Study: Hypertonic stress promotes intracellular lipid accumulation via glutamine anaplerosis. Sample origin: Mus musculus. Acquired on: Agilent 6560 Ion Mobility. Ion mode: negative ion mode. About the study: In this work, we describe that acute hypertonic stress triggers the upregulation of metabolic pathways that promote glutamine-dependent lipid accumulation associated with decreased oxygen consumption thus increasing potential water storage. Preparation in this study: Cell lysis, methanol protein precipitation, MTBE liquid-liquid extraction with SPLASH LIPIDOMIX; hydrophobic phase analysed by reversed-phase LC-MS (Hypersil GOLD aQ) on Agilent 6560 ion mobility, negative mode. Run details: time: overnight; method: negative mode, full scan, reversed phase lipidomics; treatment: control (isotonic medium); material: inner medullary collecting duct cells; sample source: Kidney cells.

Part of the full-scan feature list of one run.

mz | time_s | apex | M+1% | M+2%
805.578 | 1024 | 9.0e3 | - | -
232.985 | 1024 | 9.0e3 | - | -
1155.079 | 1024 | 8.6e3 | - | -
395.009 | 1025 | 1.7e4 | - | -
399.012 | 1025 | 1.7e4 | - | -
613.030 | 1025 | 1.5e4 | - | -
393.010 | 1025 | 1.4e4 | - | -
229.007 | 1025 | 9.1e3 | - | -
1109.073 | 1025 | 8.9e3 | - | -
170.988 | 1025 | 8.5e3 | - | -
595.024 | 1026 | 1.6e4 | - | -
703.041 | 1026 | 1.3e4 | - | -
279.002 | 1026 | 1.2e4 | - | -
943.717 | 1026 | 1.1e4 | - | -
1133.073 | 1026 | 8.9e3 | - | -
1205.082 | 1026 | 7.7e3 | - | -
257.176 | 1026 | 7.7e3 | - | -
194.989 | 1027 | 2.4e4 | - | -
431.005 | 1027 | 1.6e4 | - | -
365.012 | 1027 | 1.6e4 | - | -
575.029 | 1027 | 1.6e4 | - | -
673.037 | 1027 | 1.5e4 | - | -
297.001 | 1027 | 1.5e4 | - | -
240.991 | 1027 | 1.0e4 | - | -
261.001 | 1027 | 1.0e4 | - | -
1163.074 | 1027 | 8.5e3 | - | -
371.010 | 1028 | 1.6e4 | - | -
337.000 | 1028 | 1.5e4 | - | -
669.036 | 1028 | 1.4e4 | - | -
369.034 | 1028 | 1.2e4 | - | -
999.063 | 1028 | 1.1e4 | - | -
1099.073 | 1028 | 9.8e3 | - | -
215.092 | 1028 | 9.5e3 | - | -
942.712 | 1029 | 1.7e4 | - | -
794.951 | 1029 | 1.6e4 | - | -
385.011 | 1029 | 1.6e4 | - | -
327.002 | 1029 | 1.3e4 | - | -
303.005 | 1029 | 1.3e4 | - | -
680.959 | 1029 | 8.6e3 | - | -
380.999 | 1030 | 1.8e4 | - | -
463.017 | 1030 | 1.6e4 | - | -
264.991 | 1030 | 1.5e4 | - | -
793.047 | 1030 | 1.4e4 | - | -
585.029 | 1030 | 1.3e4 | - | -
955.060 | 1030 | 1.1e4 | - | -
968.803 | 1030 | 1.1e4 | - | -
235.000 | 1030 | 9.7e3 | - | -
1145.074 | 1030 | 9.0e3 | - | -
887.721 | 1031 | 1.6e4 | - | -
266.988 | 1031 | 1.1e4 | - | -
1009.065 | 1031 | 1.0e4 | - | -
1125.074 | 1031 | 8.7e3 | - | -
1179.076 | 1031 | 7.8e3 | - | -
1010.814 | 1032 | 1.8e4 | 66 | -
879.054 | 1032 | 1.3e4 | - | -
241.008 | 1032 | 1.2e4 | - | -
981.062 | 1032 | 1.1e4 | - | -
207.005 | 1032 | 8.4e3 | - | -
361.009 | 1033 | 1.5e4 | - | -
294.997 | 1033 | 1.4e4 | - | -
771.046 | 1033 | 1.4e4 | - | -
267.005 | 1033 | 1.1e4 | - | -
994.936 | 1033 | 1.0e4 | - | -
214.996 | 1033 | 9.6e3 | - | -
1400.959 | 1033 | 9.1e3 | - | -
280.997 | 1034 | 2.1e4 | - | -
421.013 | 1034 | 1.7e4 | - | -
565.027 | 1034 | 1.6e4 | - | -
1345.915 | 1034 | 1.5e4 | 85 | -
749.044 | 1034 | 1.3e4 | - | -
855.052 | 1034 | 1.3e4 | - | -
1394.913 | 1034 | 1.1e4 | - | -
1011.065 | 1034 | 1.1e4 | - | -
270.998 | 1034 | 1.1e4 | - | -
1165.076 | 1034 | 8.5e3 | - | -
1187.079 | 1034 | 7.7e3 | - | -
204.991 | 1035 | 1.8e4 | - | -
286.996 | 1035 | 1.7e4 | - | -
545.023 | 1035 | 1.5e4 | - | -
717.042 | 1035 | 1.3e4 | - | -
917.057 | 1035 | 1.3e4 | - | -
897.056 | 1035 | 1.2e4 | - | -
305.020 | 1035 | 1.1e4 | - | -
888.724 | 1035 | 9.9e3 | - | -
329.160 | 1035 | 9.5e3 | - | -
497.022 | 1036 | 1.8e4 | - | -
873.862 | 1036 | 1.8e4 | 60 | -
627.032 | 1036 | 1.5e4 | - | -
833.050 | 1036 | 1.3e4 | - | -
1051.068 | 1036 | 1.0e4 | - | -
630.964 | 1036 | 9.8e3 | - | -
1191.080 | 1036 | 7.7e3 | - | -
655.036 | 1037 | 1.5e4 | - | -
231.004 | 1037 | 1.5e4 | - | -
535.023 | 1037 | 1.4e4 | - | -
1294.916 | 1037 | 1.3e4 | - | -
845.051 | 1037 | 1.3e4 | - | -
859.052 | 1037 | 1.3e4 | - | -
251.002 | 1037 | 1.1e4 | - | -
1047.065 | 1037 | 1.0e4 | - | -
230.988 | 1038 | 2.1e4 | - | -
411.013 | 1038 | 1.5e4 | - | -
653.036 | 1038 | 1.3e4 | - | -
1139.076 | 1038 | 8.6e3 | - | -
229.008 | 1038 | 8.6e3 | - | -
369.002 | 1039 | 1.7e4 | - | -
527.024 | 1039 | 1.6e4 | - | -
915.057 | 1039 | 1.3e4 | - | -
694.959 | 1039 | 1.2e4 | - | -
937.058 | 1039 | 1.2e4 | - | -
266.999 | 1039 | 1.1e4 | - | -
327.004 | 1040 | 1.3e4 | - | -
845.855 | 1040 | 8.9e3 | - | -
244.986 | 1041 | 1.8e4 | - | -
245.002 | 1041 | 1.4e4 | - | -
357.190 | 1041 | 8.8e3 | - | -
1025.823 | 1042 | 1.3e4 | 67 | -
215.092 | 1043 | 9.0e3 | - | -
661.686 | 1044 | 1.6e4 | 50 | -
313.238 | 1044 | 9.9e3 | - | -
1475.994 | 1044 | 9.0e3 | 92 | -
1449.977 | 1045 | 2.1e4 | 90 | -
355.285 | 1045 | 8.0e3 | - | -
273.134 | 1047 | 1.5e4 | - | -
675.699 | 1047 | 1.3e4 | - | -
271.191 | 1047 | 1.3e4 | - | -
266.988 | 1047 | 1.0e4 | - | -
369.193 | 1047 | 8.8e3 | - | -
595.025 | 1049 | 1.4e4 | - | -
789.047 | 1049 | 1.4e4 | - | -
779.046 | 1049 | 1.4e4 | - | -
901.056 | 1049 | 1.2e4 | - | -
295.017 | 1049 | 9.5e3 | - | -
1171.083 | 1049 | 8.2e3 | - | -
301.005 | 1050 | 1.7e4 | - | -
245.002 | 1050 | 1.5e4 | - | -
807.048 | 1050 | 1.4e4 | - | -
751.044 | 1050 | 1.4e4 | - | -
535.020 | 1050 | 1.3e4 | - | -
185.081 | 1050 | 1.1e4 | - | -
1169.076 | 1050 | 8.5e3 | - | -
473.015 | 1051 | 1.7e4 | - | -
345.004 | 1051 | 1.4e4 | - | -
243.004 | 1051 | 1.2e4 | - | -
266.999 | 1051 | 1.1e4 | - | -
260.999 | 1051 | 1.0e4 | - | -
1107.072 | 1051 | 9.0e3 | - | -
1385.947 | 1051 | 8.8e3 | - | -
379.009 | 1052 | 1.5e4 | - | -
733.042 | 1052 | 1.4e4 | - | -
493.020 | 1052 | 1.4e4 | - | -
957.060 | 1052 | 1.1e4 | - | -
1065.069 | 1052 | 9.5e3 | - | -
1344.913 | 1052 | 8.0e3 | - | -
337.000 | 1053 | 1.5e4 | - | -
1094.930 | 1053 | 1.4e4 | - | -
273.015 | 1053 | 1.3e4 | - | -
327.001 | 1053 | 1.2e4 | - | -
923.058 | 1053 | 1.2e4 | - | -
1017.063 | 1053 | 1.2e4 | - | -
911.057 | 1053 | 1.1e4 | - | -
292.998 | 1053 | 1.1e4 | - | -
252.991 | 1053 | 1.1e4 | - | -
1127.076 | 1053 | 9.0e3 | - | -
201.113 | 1053 | 8.7e3 | - | -
730.957 | 1053 | 7.9e3 | - | -
1181.082 | 1053 | 7.9e3 | - | -
242.991 | 1054 | 1.7e4 | - | -
791.046 | 1054 | 1.4e4 | - | -
841.050 | 1054 | 1.2e4 | - | -
644.962 | 1054 | 1.2e4 | - | -
913.058 | 1054 | 1.2e4 | - | -
947.060 | 1054 | 1.2e4 | - | -
337.028 | 1054 | 1.1e4 | - | -
1079.070 | 1054 | 9.3e3 | - | -
1147.074 | 1054 | 8.9e3 | - | -
844.947 | 1055 | 2.1e4 | - | -
517.021 | 1055 | 1.5e4 | - | -
645.032 | 1055 | 1.5e4 | - | -
589.030 | 1055 | 1.4e4 | - | -
695.036 | 1055 | 1.4e4 | - | -
993.064 | 1055 | 1.1e4 | - | -
989.062 | 1055 | 1.0e4 | - | -
577.028 | 1056 | 1.6e4 | - | -
513.022 | 1056 | 1.6e4 | - | -
481.007 | 1056 | 1.5e4 | - | -
769.045 | 1056 | 1.4e4 | - | -
719.041 | 1056 | 1.4e4 | - | -
744.955 | 1056 | 1.4e4 | - | -
557.027 | 1056 | 1.4e4 | - | -
701.038 | 1056 | 1.4e4 | - | -
713.027 | 1056 | 1.3e4 | - | -
813.049 | 1056 | 1.3e4 | - | -
284.998 | 1056 | 1.3e4 | - | -
875.054 | 1056 | 1.3e4 | - | -
933.058 | 1056 | 1.2e4 | - | -
949.060 | 1056 | 1.1e4 | - | -
994.937 | 1056 | 1.1e4 | - | -
712.487 | 1056 | 9.5e3 | - | -
1149.076 | 1056 | 9.3e3 | - | -
1125.075 | 1056 | 9.0e3 | - | -
166.994 | 1056 | 8.9e3 | - | -
111.045 | 1056 | 8.8e3 | - | -
449.016 | 1057 | 1.6e4 | - | -
623.033 | 1057 | 1.5e4 | - | -
659.035 | 1057 | 1.5e4 | - | -
263.003 | 1057 | 1.4e4 | - | -
741.042 | 1057 | 1.4e4 | - | -
839.050 | 1057 | 1.3e4 | - | -
781.046 | 1057 | 1.3e4 | - | -
699.479 | 1057 | 1.3e4 | - | -
985.062 | 1057 | 1.1e4 | - | -
213.000 | 1057 | 8.4e3 | - | -
1203.082 | 1057 | 8.3e3 | - | -
641.034 | 1058 | 1.6e4 | - | -
773.044 | 1058 | 1.4e4 | - | -
907.057 | 1058 | 1.2e4 | - | -
975.062 | 1058 | 1.1e4 | - | -
1005.064 | 1058 | 1.1e4 | - | -
1093.071 | 1058 | 9.4e3 | - | -
680.960 | 1058 | 8.6e3 | - | -
1219.083 | 1058 | 8.5e3 | - | -
178.994 | 1058 | 8.5e3 | - | -
1137.077 | 1058 | 8.1e3 | - | -
1191.081 | 1058 | 8.0e3 | - | -
1421.945 | 1059 | 2.1e4 | 85 | -
661.035 | 1059 | 1.6e4 | - | -
461.019 | 1059 | 1.4e4 | - | -
761.044 | 1059 | 1.4e4 | - | -
573.028 | 1059 | 1.4e4 | - | -
1447.960 | 1059 | 1.3e4 | 86 | -
863.053 | 1059 | 1.2e4 | - | -
961.061 | 1059 | 1.1e4 | - | -
1041.068 | 1059 | 1.0e4 | - | -
1121.073 | 1059 | 9.3e3 | - | -
1095.070 | 1059 | 9.1e3 | - | -
1173.080 | 1059 | 8.9e3 | - | -
1123.074 | 1059 | 8.4e3 | - | -
1153.078 | 1059 | 7.9e3 | - | -
1167.080 | 1059 | 7.9e3 | - | -
787.046 | 1060 | 1.4e4 | - | -
797.048 | 1060 | 1.4e4 | - | -
885.055 | 1060 | 1.2e4 | - | -
214.996 | 1060 | 9.9e3 | - | -
1035.066 | 1060 | 9.9e3 | - | -
1085.072 | 1060 | 9.7e3 | - | -
1111.073 | 1060 | 9.2e3 | - | -
699.987 | 1061 | 1.5e4 | - | -
503.020 | 1061 | 1.4e4 | - | -
991.064 | 1061 | 1.1e4 | - | -
629.032 | 1062 | 1.5e4 | - | -
945.059 | 1062 | 1.2e4 | - | -
1177.079 | 1062 | 8.7e3 | - | -
601.030 | 1063 | 1.7e4 | - | -
639.035 | 1063 | 1.5e4 | - | -
304.997 | 1063 | 1.3e4 | - | -
232.985 | 1063 | 8.6e3 | - | -
233.003 | 1063 | 7.9e3 | - | -
821.049 | 1064 | 1.3e4 | - | -
531.015 | 1065 | 1.6e4 | - | -
635.034 | 1065 | 1.3e4 | - | -
1143.077 | 1065 | 9.8e3 | - | -
666.510 | 1065 | 9.0e3 | - | -
1187.081 | 1065 | 8.2e3 | - | -
255.005 | 1066 | 9.8e3 | - | -
1103.071 | 1066 | 9.6e3 | - | -
1197.082 | 1066 | 7.7e3 | - | -
379.009 | 1067 | 1.5e4 | - | -
587.027 | 1067 | 1.5e4 | - | -
755.044 | 1067 | 1.4e4 | - | -
241.005 | 1067 | 1.1e4 | - | -
265.009 | 1067 | 1.1e4 | - | -
1069.070 | 1067 | 9.3e3 | - | -
1151.078 | 1067 | 7.9e3 | - | -
739.043 | 1068 | 1.3e4 | - | -
409.011 | 1068 | 1.3e4 | - | -
369.034 | 1068 | 1.1e4 | - | -
1077.069 | 1068 | 9.3e3 | - | -
229.008 | 1068 | 8.8e3 | - | -
885.900 | 1069 | 1.6e4 | 79 | -
591.030 | 1069 | 1.5e4 | - | -
827.049 | 1069 | 1.3e4 | - | -
929.058 | 1069 | 1.2e4 | - | -
327.254 | 1070 | 8.4e3 | - | -
212.999 | 1070 | 8.1e3 | - | -
595.411 | 1070 | 7.7e3 | - | -
329.161 | 1071 | 1.0e4 | - | -
915.909 | 1071 | 8.8e3 | - | -
313.238 | 1072 | 1.0e4 | - | -
1478.012 | 1073 | 9.3e3 | 86 | -
666.510 | 1075 | 8.6e3 | - | -
1439.995 | 1076 | 9.3e3 | - | -
173.046 | 1076 | 8.5e3 | - | -
1413.978 | 1077 | 2.1e4 | 91 | 41
387.202 | 1077 | 8.7e3 | - | -
257.175 | 1079 | 8.5e3 | - | -
201.113 | 1080 | 8.7e3 | - | -
243.124 | 1080 | 8.3e3 | - | -
299.222 | 1080 | 8.1e3 | - | -
243.160 | 1081 | 1.2e4 | - | -
355.285 | 1081 | 8.5e3 | - | -
597.529 | 1081 | 7.7e3 | - | -
703.733 | 1082 | 1.4e4 | - | -
285.207 | 1082 | 1.1e4 | - | -
317.160 | 1082 | 9.4e3 | - | -
373.186 | 1082 | 9.3e3 | - | -
219.005 | 1082 | 9.2e3 | - | -
369.193 | 1082 | 8.8e3 | - | -
369.301 | 1082 | 8.0e3 | - | -
305.008 | 1083 | 1.3e4 | - | -
155.071 | 1083 | 1.1e4 | - | -
257.139 | 1083 | 9.7e3 | - | -
299.185 | 1083 | 8.3e3 | - | -
499.020 | 1084 | 1.6e4 | - | -
273.015 | 1084 | 1.2e4 | - | -
299.150 | 1084 | 9.5e3 | - | -
431.228 | 1084 | 8.0e3 | - | -
337.008 | 1085 | 1.3e4 | - | -
272.996 | 1085 | 1.2e4 | - | -
311.004 | 1085 | 1.1e4 | - | -
271.002 | 1085 | 1.1e4 | - | -
894.943 | 1086 | 2.2e4 | - | -
381.008 | 1086 | 1.6e4 | - | -
419.014 | 1086 | 1.6e4 | - | -
631.030 | 1086 | 1.4e4 | - | -
819.049 | 1086 | 1.4e4 | - | -
815.049 | 1086 | 1.4e4 | - | -
292.995 | 1086 | 1.1e4 | - | -
232.985 | 1086 | 8.8e3 | - | -
1163.077 | 1086 | 8.5e3 | - | -
185.082 | 1086 | 8.0e3 | - | -
535.023 | 1087 | 1.5e4 | - | -
273.008 | 1087 | 1.3e4 | - | -
847.052 | 1087 | 1.3e4 | - | -
1201.084 | 1087 | 8.1e3 | - | -
1205.081 | 1087 | 8.0e3 | - | -
873.053 | 1088 | 1.2e4 | - | -
881.054 | 1088 | 1.2e4 | - | -
939.060 | 1088 | 1.1e4 | - | -
1344.912 | 1088 | 8.5e3 | - | -
729.041 | 1089 | 1.4e4 | - | -
685.039 | 1089 | 1.4e4 | - | -
794.951 | 1089 | 9.4e3 | - | -
333.009 | 1090 | 1.7e4 | - | -
337.004 | 1090 | 1.4e4 | - | -
233.003 | 1090 | 9.7e3 | - | -
1135.074 | 1090 | 9.0e3 | - | -
1449.976 | 1091 | 1.9e4 | 95 | -
595.027 | 1091 | 1.5e4 | - | -
609.031 | 1091 | 1.5e4 | - | -
633.033 | 1091 | 1.5e4 | - | -
689.039 | 1091 | 1.5e4 | - | -
697.039 | 1091 | 1.5e4 | - | -
305.004 | 1091 | 1.5e4 | - | -
617.031 | 1091 | 1.4e4 | - | -
1037.067 | 1091 | 1.0e4 | - | -
199.000 | 1091 | 8.4e3 | - | -
1094.930 | 1092 | 1.4e4 | - | -
817.050 | 1092 | 1.3e4 | - | -
1144.927 | 1092 | 1.2e4 | - | -
713.494 | 1092 | 1.2e4 | - | -
1244.920 | 1092 | 1.2e4 | - | -
941.060 | 1092 | 1.2e4 | - | -
953.060 | 1092 | 1.2e4 | - | -
714.014 | 1092 | 1.1e4 | - | -
1457.031 | 1092 | 9.7e3 | - | -
1480.033 | 1092 | 7.9e3 | - | -
607.032 | 1093 | 1.4e4 | - | -
1044.934 | 1093 | 1.3e4 | - | -
297.001 | 1093 | 1.3e4 | - | -
865.053 | 1093 | 1.2e4 | - | -
925.059 | 1093 | 1.2e4 | - | -
270.997 | 1093 | 9.5e3 | - | -
765.045 | 1094 | 1.5e4 | - | -
727.039 | 1094 | 1.4e4 | - | -
871.053 | 1094 | 1.3e4 | - | -
1194.923 | 1094 | 1.1e4 | - | -
1167.078 | 1094 | 8.0e3 | - | -
505.018 | 1095 | 1.7e4 | - | -
567.026 | 1095 | 1.5e4 | - | -
943.059 | 1095 | 1.2e4 | - | -
1294.916 | 1095 | 1.1e4 | - | -
979.063 | 1095 | 1.1e4 | - | -
995.063 | 1095 | 1.0e4 | - | -
111.045 | 1095 | 9.5e3 | - | -
1157.079 | 1095 | 9.0e3 | - | -
1081.070 | 1095 | 8.9e3 | - | -
238.995 | 1095 | 7.6e3 | - | -
843.051 | 1096 | 1.3e4 | - | -
1161.076 | 1096 | 8.6e3 | - | -
1191.078 | 1096 | 8.0e3 | - | -
271.017 | 1096 | 7.7e3 | - | -
533.024 | 1097 | 1.6e4 | - | -
581.024 | 1097 | 1.5e4 | - | -
657.036 | 1097 | 1.5e4 | - | -
785.047 | 1097 | 1.3e4 | - | -
959.061 | 1097 | 1.1e4 | - | -
1344.912 | 1097 | 8.0e3 | - | -
415.015 | 1098 | 1.8e4 | - | -
869.053 | 1098 | 1.2e4 | - | -
